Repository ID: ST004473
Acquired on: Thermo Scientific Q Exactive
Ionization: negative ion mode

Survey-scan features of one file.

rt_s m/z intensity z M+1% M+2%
141 441.358 8.9e5 - - -
141 281.403 8.9e5 - - -
141 328.163 8.4e5 - - -
141 423.276 7.4e5 - - -
141 891.530 7.3e5 - - -
141 314.206 6.2e5 - - -
141 183.066 5.8e5 - - -
141 437.328 5.6e5 - - -
141 303.405 5.6e5 - - -
141 201.040 4.8e5 - - -
141 581.515 4.8e5 - - -
141 163.040 4.3e5 - - -
141 144.045 4.0e5 - - -
142 439.306 1.1e6 - - -
142 201.150 1.1e6 - - -
142 223.171 9.9e5 - - -
142 211.098 6.0e5 - - -
142 446.276 4.6e5 - - -
142 225.186 4.3e5 - - -
142 367.140 3.8e5 - - -
142 302.169 3.7e5 - - -
142 227.056 1.5e6 - - -
142 341.170 1.4e6 2 42 -
142 381.265 1.2e6 1 37 -
142 329.170 6.8e5 - - -
142 326.242 1.5e6 - - -
142 483.369 6.5e5 - - -
142 273.207 6.2e5 - - -
142 258.154 5.7e5 - - -
142 201.113 4.8e5 - - -
142 372.284 4.5e5 - - -
142 296.112 4.2e5 - - -
142 334.162 3.2e5 - - -
143 395.244 1.1e6 - - -
143 395.280 8.5e5 - - -
143 259.155 7.1e5 - - -
143 437.291 4.7e5 - - -
143 327.291 4.6e5 - - -
143 354.273 8.4e5 - - -
143 195.139 7.5e5 - - -
143 293.212 5.5e5 - - -
143 307.119 5.4e5 - - -
143 313.275 1.2e6 - - -
143 253.123 1.0e6 - - -
143 245.103 9.4e5 - - -
143 179.012 6.5e5 - - -
143 287.222 6.0e5 - - -
143 365.234 5.3e5 - - -
143 224.028 3.9e5 - - -
143 411.167 3.7e5 - - -
143 122.033 3.4e5 - - -
143 287.078 3.2e5 - - -
144 242.122 1.7e6 - - -
144 411.348 1.5e6 - - -
144 255.106 1.4e6 - - -
144 221.082 1.3e6 - - -
144 274.101 7.2e5 - - -
144 327.155 5.9e5 - - -
144 317.212 5.7e5 - - -
144 359.223 4.8e5 - - -
144 296.231 3.8e5 - - -
144 425.364 7.2e5 - - -
144 197.155 5.9e5 - - -
144 155.035 4.5e5 - - -
144 127.077 3.9e5 - - -
144 188.952 3.1e5 - - -
144 409.223 3.1e5 - - -
145 295.228 1.7e6 - - -
145 233.155 1.7e6 1 18 -
145 149.010 7.9e5 - - -
145 244.101 7.8e5 - - -
145 497.385 7.4e5 - - -
145 335.152 6.0e5 - - -
145 167.038 5.1e5 - - -
145 924.508 5.0e5 - - -
145 325.108 4.3e5 - - -
145 259.082 1.8e6 - - -
145 257.176 1.5e6 - - -
145 319.228 1.2e6 - - -
145 443.248 7.4e5 - - -
145 267.197 6.1e5 - - -
145 151.076 4.8e5 - - -
145 412.352 4.7e5 - - -
145 352.125 4.0e5 - - -
145 295.192 1.2e6 - - -
145 166.040 7.9e5 - - -
145 386.300 5.5e5 - - -
145 279.124 4.5e5 - - -
145 263.130 3.0e5 - - -
146 225.062 5.2e5 - - -
146 923.505 8.1e5 - - -
146 276.117 4.0e5 - - -
146 281.213 2.6e5 - - -
146 87.045 4.6e5 - - -
146 250.145 2.6e5 - - -
147 399.312 1.4e6 - - -
147 343.170 7.1e5 - - -
147 411.203 5.1e5 - - -
147 511.400 4.3e5 - - -
147 316.185 4.3e5 - - -
147 371.317 4.3e5 - - -
147 404.229 4.0e5 - - -
147 219.176 3.3e5 - - -
147 166.044 3.4e5 - - -
147 183.139 3.7e5 - - -
148 231.124 1.2e6 - - -
148 312.227 9.7e5 - - -
148 242.176 9.6e5 - - -
148 265.181 6.7e5 - - -
148 328.222 4.4e5 - - -
148 112.986 4.2e5 - - -
148 140.919 3.5e5 - - -
148 417.213 3.4e5 - - -
148 455.338 1.7e6 - - -
148 253.181 1.6e6 - - -
148 91.022 9.6e5 - - -
148 336.131 4.6e5 - - -
148 297.048 6.6e5 - - -
148 326.206 5.6e5 - - -
148 208.062 5.6e5 - - -
148 270.618 4.6e5 - - -
148 317.197 3.8e5 - - -
148 314.078 1.4e6 - - -
148 353.233 1.0e6 - - -
148 285.244 7.3e5 - - -
148 343.150 6.1e5 - - -
148 213.041 4.8e5 - - -
148 373.046 4.7e5 - - -
148 272.159 4.1e5 - - -
148 337.202 3.8e5 - - -
149 209.155 1.4e6 - - -
149 315.075 1.1e6 - - -
149 455.302 1.1e6 - - -
149 155.108 5.7e5 - - -
149 339.218 1.7e6 - - -
149 385.260 1.7e6 1 33 -
149 397.259 1.4e6 - - -
149 479.374 1.2e6 1 43 -
149 613.506 1.2e6 - - -
149 441.323 1.1e6 - - -
149 471.297 1.1e6 - - -
149 221.155 1.1e6 - - -
149 353.198 1.0e6 - - -
149 485.312 9.6e5 - - -
149 511.364 5.8e5 - - -
149 282.179 5.2e5 - - -
149 169.123 4.5e5 - - -
149 417.585 1.5e6 - - -
149 411.240 1.1e6 - - -
149 260.122 6.2e5 - - -
149 527.359 6.1e5 - - -
149 483.259 5.1e5 - - -
149 239.166 4.7e5 - - -
150 441.286 1.7e6 - - -
150 427.306 1.4e6 - - -
150 469.317 1.2e6 - - -
150 499.365 6.4e5 - - -
150 515.432 6.2e5 - - -
150 527.323 5.7e5 - - -
150 541.374 5.6e5 - - -
150 461.291 5.2e5 - - -
150 101.024 5.2e5 - - -
150 467.244 5.1e5 - - -
150 585.474 9.4e5 - - -
150 250.019 6.9e5 - - -
150 136.991 6.5e5 - - -
150 389.528 1.7e6 - - -
150 333.091 9.7e5 - - -
150 335.223 9.4e5 - - -
150 469.280 8.3e5 - - -
150 133.992 7.8e5 - - -
150 323.186 7.2e5 - - -
150 417.641 6.8e5 - - -
150 453.213 6.8e5 - - -
150 539.395 6.5e5 - - -
150 316.149 4.9e5 - - -
151 416.998 1.5e6 - - -
151 365.117 6.8e5 - - -
151 571.313 5.8e5 - - -
151 413.255 1.4e6 - - -
151 375.250 1.3e6 - - -
151 415.307 1.3e6 - - -
151 249.027 1.3e6 - - -
151 381.229 8.5e5 - - -
151 314.206 8.0e5 - - -
151 513.343 6.2e5 - - -
151 224.919 5.9e5 - - -
151 192.049 5.2e5 - - -
151 240.059 1.7e6 - - -
151 241.057 1.5e6 - - -
151 401.292 1.2e6 - - -
151 477.235 1.1e6 - - -
151 487.401 9.9e5 - - -
151 367.212 9.2e5 - - -
151 397.150 6.7e5 - - -
151 299.077 1.4e6 - - -
151 246.992 1.4e6 - - -
151 585.510 1.4e6 - - -
151 519.282 1.2e6 - - -
151 499.327 1.2e6 - - -
